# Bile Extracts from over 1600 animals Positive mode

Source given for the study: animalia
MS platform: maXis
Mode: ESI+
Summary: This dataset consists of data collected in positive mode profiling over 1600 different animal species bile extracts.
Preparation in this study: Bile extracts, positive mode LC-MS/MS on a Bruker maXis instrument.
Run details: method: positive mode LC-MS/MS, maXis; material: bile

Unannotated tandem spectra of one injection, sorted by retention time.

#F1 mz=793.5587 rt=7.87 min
Large, over 10%: [184.073, 780.552, 146.981, 185.076]
Small, up to 10%: [721.479, 781.552, 597.485, 722.491, 100.111, 621.489, 186.077, 782.556, 745.476, 758.570, 747.488, 623.488, 789.619, 575.501, 198.090, 622.484, 790.631]

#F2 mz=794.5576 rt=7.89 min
Large, over 10%: [184.072, 780.550, 146.981, 781.550]
Small, up to 10%: [721.474, 597.486, 185.074, 621.482, 782.559, 745.492, 747.494, 623.494, 722.485, 100.109, 758.564, 196.073, 598.487, 784.589, 792.548, 575.504, 746.475]

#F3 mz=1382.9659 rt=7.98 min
Large, over 10%: [780.550, 781.554, 782.563]
Small, up to 10%: [721.480, 184.071, 722.492, 806.571, 783.576, 780.338, 808.590, 758.568, 597.488, 721.379]

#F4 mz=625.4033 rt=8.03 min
Large, over 10%: [622.030, 623.031, 540.011, 449.377, 184.072, 558.018, 477.992]
Small, up to 10%: [217.032, 541.006, 621.912, 415.971, 622.946, 199.019, 450.383, 218.027, 353.952, 413.970, 455.971, 476.001, 478.979, 351.960, 540.961, 622.857, 416.949, 457.006, 622.887, 216.982, 395.969, 393.949, 393.974, 330.927, 559.047, 621.724, 394.977, 352.945, 451.374]

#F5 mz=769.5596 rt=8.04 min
Large, over 10%: [184.073, 758.566]
Small, up to 10%: [721.477, 146.981, 196.074, 185.076, 597.478, 198.088, 759.571, 722.476, 598.488, 575.501, 760.573]

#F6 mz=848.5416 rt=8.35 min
Large, over 10%: [184.072, 146.980, 780.552, 721.476, 781.551, 597.488, 575.499, 576.508, 598.490, 782.564]
Small, up to 10%: [722.480, 185.075, 787.493, 663.487, 661.459, 100.110, 846.588, 662.457, 662.492, 661.509, 164.995, 845.590, 575.443, 667.438, 845.537, 206.052, 664.478, 184.022, 723.467, 786.486, 576.446, 846.536, 783.539, 639.452, 724.491, 635.500]

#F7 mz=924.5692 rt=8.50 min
Large, over 10%: [856.586, 673.516, 797.515, 146.980, 857.586, 184.074, 674.507, 798.516, 799.511, 858.593, 921.999, 675.526, 797.431, 651.518, 673.427, 324.983]
Small, up to 10%: [652.521, 513.225, 856.405, 797.365, 674.463, 623.459, 922.651, 652.474, 758.500, 859.602, 921.918, 597.485, 605.556, 719.447, 748.491, 164.994, 649.511, 810.592, 923.034, 133.100]

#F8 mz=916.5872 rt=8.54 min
Large, over 10%: [733.518, 734.521, 858.518, 184.077, 857.513, 916.591, 146.981, 780.563, 597.485, 859.516, 735.528, 399.286, 721.488, 781.578, 734.440, 673.501, 733.411, 722.471, 858.445, 856.581, 797.491]
Small, up to 10%: [858.383, 734.380, 651.546, 577.527, 856.519, 340.103, 400.305, 857.343, 736.503, 808.578, 674.522, 780.416, 306.978, 721.339, 733.325]

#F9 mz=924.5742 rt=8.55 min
Large, over 10%: [856.587, 623.487, 673.512, 797.509, 146.981, 857.591, 184.072, 624.505, 798.501, 674.523, 188.092, 858.590, 651.540, 922.023, 325.000, 220.041, 675.541, 675.500, 341.302, 676.539]
Small, up to 10%: [131.078, 799.527, 810.577, 239.240, 807.554, 806.569, 268.068, 798.343, 513.248, 623.356, 923.018, 351.234, 601.467, 133.101, 674.444, 786.572]

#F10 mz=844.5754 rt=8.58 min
Large, over 10%: [184.073, 780.556, 832.582, 146.981, 844.582, 833.584, 785.509, 797.518, 673.515, 773.510, 674.528, 661.492]
Small, up to 10%: [834.602, 721.480, 786.486, 842.581, 185.080, 774.515, 649.517, 842.562, 650.527, 659.492, 785.420, 798.512, 833.510, 783.475, 835.610, 662.508, 787.487, 673.467, 781.548, 782.556, 842.497, 798.467, 186.080, 100.113]

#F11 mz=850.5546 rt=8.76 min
Large, over 10%: [146.981, 782.569, 723.488, 184.074, 599.495, 783.575, 577.523, 724.497, 600.511, 784.561]
Small, up to 10%: [578.514, 669.542, 597.481, 725.495, 780.555, 669.483, 601.507, 600.443, 467.255, 185.081, 670.620, 793.475, 793.533, 147.989, 164.995, 781.567, 782.391, 599.351, 148.990, 666.622, 649.530, 724.375, 579.534, 187.988, 239.241, 650.533]

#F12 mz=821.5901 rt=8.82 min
Large, over 10%: [184.073, 810.600, 146.980]
Small, up to 10%: [773.509, 196.076, 811.612, 649.520, 650.526, 185.071, 100.111, 774.511, 808.600, 782.583, 767.472, 783.575, 198.090, 635.448, 821.588]

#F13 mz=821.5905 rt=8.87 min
Large, over 10%: [184.074, 146.982, 810.602]
Small, up to 10%: [782.570, 185.078, 196.074, 649.525, 811.593, 773.508, 821.599, 198.086, 764.594, 774.499, 783.579, 643.470, 808.578, 767.464, 650.497, 100.109, 751.524]

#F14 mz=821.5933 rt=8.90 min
Large, over 10%: [184.073, 146.984]
Small, up to 10%: [810.606, 773.503, 811.606, 185.075, 649.505, 821.592, 782.571, 196.074, 774.534, 773.439, 100.112, 599.502, 810.529, 783.570, 808.590, 643.477, 627.525, 650.515, 812.609, 125.000, 764.596]

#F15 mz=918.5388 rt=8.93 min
Large, over 10%: [782.566, 146.982, 783.564, 599.501, 723.481, 600.501, 577.509, 184.072, 723.408, 724.478, 783.503, 578.525, 784.594, 725.509]
Small, up to 10%: [784.549, 578.484, 597.496, 736.534, 783.447, 782.371, 526.336, 239.243, 164.987, 832.593, 599.381, 780.525, 761.590, 467.206, 850.510, 859.531, 467.261, 173.139, 810.583, 567.376, 735.513, 188.012]

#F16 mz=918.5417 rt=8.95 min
Large, over 10%: [782.565, 146.980, 783.570, 599.499, 723.501, 784.589, 577.519, 600.505, 184.076, 724.489]
Small, up to 10%: [164.992, 859.534, 783.465, 578.504, 467.264, 735.537, 857.520, 782.406, 649.511, 781.570, 785.584, 735.440, 780.556, 441.234, 725.487, 736.550, 722.502, 783.399, 365.201, 597.479, 147.970, 661.531, 99.100, 577.461, 184.032, 463.190]

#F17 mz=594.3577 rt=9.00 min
Large, over 10%: [594.353, 256.997, 353.086, 238.013]
Small, up to 10%: [321.097, 257.996, 340.358, 285.032, 320.078, 179.060, 214.991]

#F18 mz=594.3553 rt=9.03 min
Large, over 10%: [594.359, 256.989, 353.087]
Small, up to 10%: [312.326, 252.031, 321.101, 257.998, 238.987, 238.000, 274.999]

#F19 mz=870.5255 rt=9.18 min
Large, over 10%: [619.469, 802.531, 743.469, 146.982, 803.544, 744.470, 620.468, 184.068, 621.475, 804.532, 597.482, 745.468]
Small, up to 10%: [782.573, 804.482, 806.559, 599.481, 802.349, 743.342, 313.280, 622.470, 164.991, 201.168, 746.484, 598.481, 832.576, 147.013, 441.227, 810.578, 809.563, 146.947, 686.496, 649.485, 104.106, 619.326, 685.504, 744.318]

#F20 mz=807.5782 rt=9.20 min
Large, over 10%: [184.073]
Small, up to 10%: [803.544, 146.982, 804.546, 749.507, 620.473, 745.471, 625.518, 744.467, 185.077, 807.569, 621.478, 751.525, 413.266, 805.552]

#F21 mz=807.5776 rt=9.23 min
Large, over 10%: [184.073]
Small, up to 10%: [146.982, 803.542, 804.544, 749.511, 620.474, 744.464, 185.076, 625.521, 745.470, 621.482, 805.545, 751.523, 750.515, 413.265, 807.577]

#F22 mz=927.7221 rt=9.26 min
Large, over 10%: [927.728, 349.196, 184.073, 782.560]
Small, up to 10%: [743.453, 802.538, 146.981, 350.193, 723.492, 803.562, 671.514, 858.601, 671.453, 783.573, 599.449, 599.485, 643.439, 675.521, 619.424, 797.512, 861.609, 833.594, 804.538, 859.576, 620.467, 644.455, 794.586, 784.572, 800.516, 575.499, 842.569, 305.977, 802.441, 802.490, 798.521, 750.508]

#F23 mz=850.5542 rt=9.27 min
Large, over 10%: [146.981, 782.569, 723.494, 599.501, 783.569, 724.494, 600.510, 577.519, 784.573]
Small, up to 10%: [578.525, 164.995, 725.491, 184.073, 601.485, 782.374, 467.246, 780.564, 597.482, 577.445, 441.244, 780.532, 599.344, 785.548, 785.589, 783.416, 265.255, 147.986, 575.470, 649.525, 781.549, 100.111, 577.398, 847.598, 725.389]

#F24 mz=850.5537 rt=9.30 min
Large, over 10%: [782.569, 146.981, 723.498, 599.499, 783.568, 577.514, 724.496, 600.503, 784.575]
Small, up to 10%: [578.516, 725.502, 184.067, 164.994, 782.411, 467.252, 601.515, 781.561, 785.571, 784.479, 783.468, 783.418, 578.470, 847.589, 526.321, 467.224, 239.233, 100.112, 579.526, 649.501, 780.573, 780.532, 147.987, 619.476, 782.328]

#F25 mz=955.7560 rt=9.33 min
Large, over 10%: [955.759, 335.218, 832.578]
Small, up to 10%: [184.072, 146.977, 784.590, 782.571, 802.541, 336.229, 658.503, 671.502, 619.477, 649.518, 783.552, 599.465, 723.479, 724.503, 657.508, 833.595, 953.756, 164.994, 673.497, 643.520, 672.496, 657.406, 743.415, 803.542, 120.091, 290.044, 619.321, 744.442, 326.068, 794.595, 657.461, 773.513, 644.538]

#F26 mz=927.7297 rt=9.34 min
Large, over 10%: [927.721, 146.982, 349.198, 802.548]
Small, up to 10%: [782.568, 803.544, 184.067, 619.456, 643.443, 743.459, 799.537, 350.200, 671.486, 672.455, 350.163, 599.495, 326.058, 858.601, 597.461, 782.512, 783.560, 859.595, 676.504, 723.503, 744.479, 675.544, 627.534, 628.549, 749.510, 598.479, 804.560, 858.370, 724.512, 100.106, 829.283, 721.456]

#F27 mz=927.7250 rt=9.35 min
Large, over 10%: [927.728, 349.196, 146.983, 184.074, 350.204, 803.533, 619.469, 782.569, 743.484]
Small, up to 10%: [671.487, 672.496, 802.525, 804.538, 724.488, 860.621, 643.447, 723.484, 620.462, 799.523, 859.568, 185.069, 599.500, 804.475, 783.568, 164.993, 290.036, 627.509, 675.525, 198.090, 599.456, 666.464, 313.274, 619.384, 109.103, 349.127, 674.510]

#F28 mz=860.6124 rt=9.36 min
Large, over 10%: [146.980, 675.526, 799.517, 649.505, 676.532, 619.472, 802.541, 653.545, 743.449, 674.524, 803.535, 858.588]
Small, up to 10%: [773.511, 744.468, 619.428, 650.520, 673.488, 857.549, 800.537, 774.500, 799.404, 114.127, 797.516, 801.516, 184.071, 794.565, 651.514, 146.940, 627.537, 513.242, 800.476, 782.557, 677.537, 798.525, 597.457, 212.082]

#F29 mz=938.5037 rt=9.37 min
Large, over 10%: [802.530, 743.458, 619.469, 146.980, 803.539, 744.461, 620.470, 804.541, 802.410, 782.553, 597.474, 745.465]
Small, up to 10%: [105.067, 935.716, 809.655, 313.271, 783.554, 239.247, 487.216, 725.488, 802.352, 832.591, 184.061, 604.525, 577.512, 621.481, 769.439, 163.126, 201.152, 621.559, 456.278, 598.472, 808.542, 337.258, 745.401, 313.250]

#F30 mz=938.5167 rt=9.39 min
Large, over 10%: [802.539, 619.479, 743.463, 146.980, 803.543, 184.073, 744.461, 597.466, 620.478, 745.465, 313.265, 804.551, 620.423, 783.568, 598.478]
Small, up to 10%: [782.572, 621.467, 723.524, 723.464, 146.941, 832.579, 936.708, 805.560, 833.591, 935.677, 935.734, 500.275, 620.354, 719.447, 599.495, 147.109, 784.523, 803.445, 811.606, 186.074, 548.439]

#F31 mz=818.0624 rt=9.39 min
Large, over 10%: [184.073, 802.529, 146.983, 803.542, 773.501, 782.580, 185.078, 619.462, 620.469, 743.465]
Small, up to 10%: [816.539, 759.496, 649.536, 814.554, 804.526, 815.506, 723.498, 755.460, 752.495, 774.473, 783.585, 631.476, 756.466, 650.522, 744.479, 755.415, 724.492, 760.489, 810.591, 773.439, 632.453, 776.477, 802.421, 744.418, 809.554, 760.569]

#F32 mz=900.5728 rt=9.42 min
Large, over 10%: [832.591, 649.516, 146.981, 773.524, 833.596, 650.528, 774.516, 184.072, 226.948, 775.519, 627.535, 834.597, 651.506]
Small, up to 10%: [782.577, 834.552, 158.969, 833.471, 341.303, 146.934, 342.293, 647.466, 560.498, 628.536, 104.110, 267.272, 782.518, 897.786, 723.516, 783.549, 548.331, 831.549, 599.516, 834.477, 782.392, 629.520, 148.984]

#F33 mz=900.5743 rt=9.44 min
Large, over 10%: [832.591, 146.984, 773.508, 649.514, 833.593, 650.524, 774.513, 627.528, 184.073, 834.571, 832.435, 775.504, 834.606, 628.526]
Small, up to 10%: [226.960, 305.985, 782.576, 651.514, 808.572, 835.570, 341.307, 773.236, 835.611, 773.380, 326.063, 649.381, 783.572, 834.536, 782.528, 802.525, 104.105, 829.565, 775.437, 832.377, 645.479, 724.514]

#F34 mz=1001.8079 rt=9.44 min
Large, over 10%: [1001.808, 802.535, 782.576, 743.467, 832.566, 803.544]
Small, up to 10%: [619.485, 832.504, 810.599, 184.074, 783.602, 146.985, 717.467, 724.507, 717.537, 999.805, 723.505, 649.529, 900.586, 658.487, 810.518, 657.526, 783.514, 578.530, 998.774, 376.068, 808.477, 999.747, 724.469, 804.581, 999.683, 833.638, 337.139, 783.443, 809.603, 783.564]

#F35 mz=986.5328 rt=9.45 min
Large, over 10%: [782.573, 723.492, 783.573, 146.981, 599.509, 724.496]
Small, up to 10%: [784.575, 164.995, 784.537, 983.771, 782.430, 600.505, 620.482, 780.560, 833.581, 983.826, 467.230, 577.501, 802.546, 725.510, 743.471, 850.544, 806.568, 785.580, 832.584, 776.523, 803.541, 743.431, 724.339, 184.004, 852.468, 184.073, 619.490, 804.580, 597.461, 783.369]

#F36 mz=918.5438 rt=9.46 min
Large, over 10%: [782.564, 146.982, 599.496, 783.568, 723.490, 724.496, 577.522, 600.511, 784.581]
Small, up to 10%: [578.538, 782.436, 725.497, 783.431, 184.071, 601.513, 780.546, 850.563, 164.997, 578.491, 724.431, 833.585, 802.529, 724.312, 598.503, 785.579, 723.302, 785.531, 600.409, 525.390, 723.347, 803.545, 846.590, 649.526, 109.102, 722.491, 726.503]

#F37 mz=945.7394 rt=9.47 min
Large, over 10%: [945.738, 146.983, 810.595, 782.584, 783.580]
Small, up to 10%: [808.589, 811.607, 627.546, 749.530, 749.483, 808.515, 367.219, 809.596, 751.513, 809.507, 750.495, 943.769, 723.505, 619.471, 599.488, 691.501, 723.457, 810.545, 560.502, 604.512, 774.510, 782.490, 809.551, 943.685, 752.501, 577.510, 751.459, 806.598, 689.502, 743.468, 627.490]

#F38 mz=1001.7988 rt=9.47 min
Large, over 10%: [1001.808, 802.549, 802.500, 782.566]
Small, up to 10%: [335.225, 803.541, 832.583, 619.470, 743.488, 808.587, 998.719, 999.733, 381.257, 803.505, 723.501, 783.586, 717.535, 833.577, 782.486, 774.536, 657.515, 184.076, 717.493, 808.492, 832.630, 804.551, 834.557, 744.479, 649.490, 724.513, 367.288, 599.484, 620.485, 382.246, 743.326, 809.614]

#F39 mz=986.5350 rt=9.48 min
Large, over 10%: [782.568, 146.983, 783.569, 723.496, 599.503, 577.522, 724.489, 724.443]
Small, up to 10%: [784.596, 802.543, 184.076, 984.735, 780.534, 782.421, 146.952, 600.503, 785.583, 983.750, 578.516, 782.385, 598.490, 121.102, 803.539, 620.428, 781.360, 744.485, 832.604, 833.603, 783.334, 783.413, 832.571, 802.439, 395.234, 743.364, 851.565, 597.472]

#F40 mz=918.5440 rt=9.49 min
Large, over 10%: [782.567, 146.982, 783.568, 723.491, 599.496, 724.504, 600.497, 577.527, 784.574, 725.495, 578.520]
Small, up to 10%: [784.528, 164.993, 832.587, 600.438, 184.065, 525.384, 802.536, 780.540, 597.462, 601.500, 619.473, 781.555, 783.390, 579.528, 782.250, 722.479, 577.411, 780.476, 649.538, 721.479, 785.562, 851.544, 526.353, 467.254, 783.301]
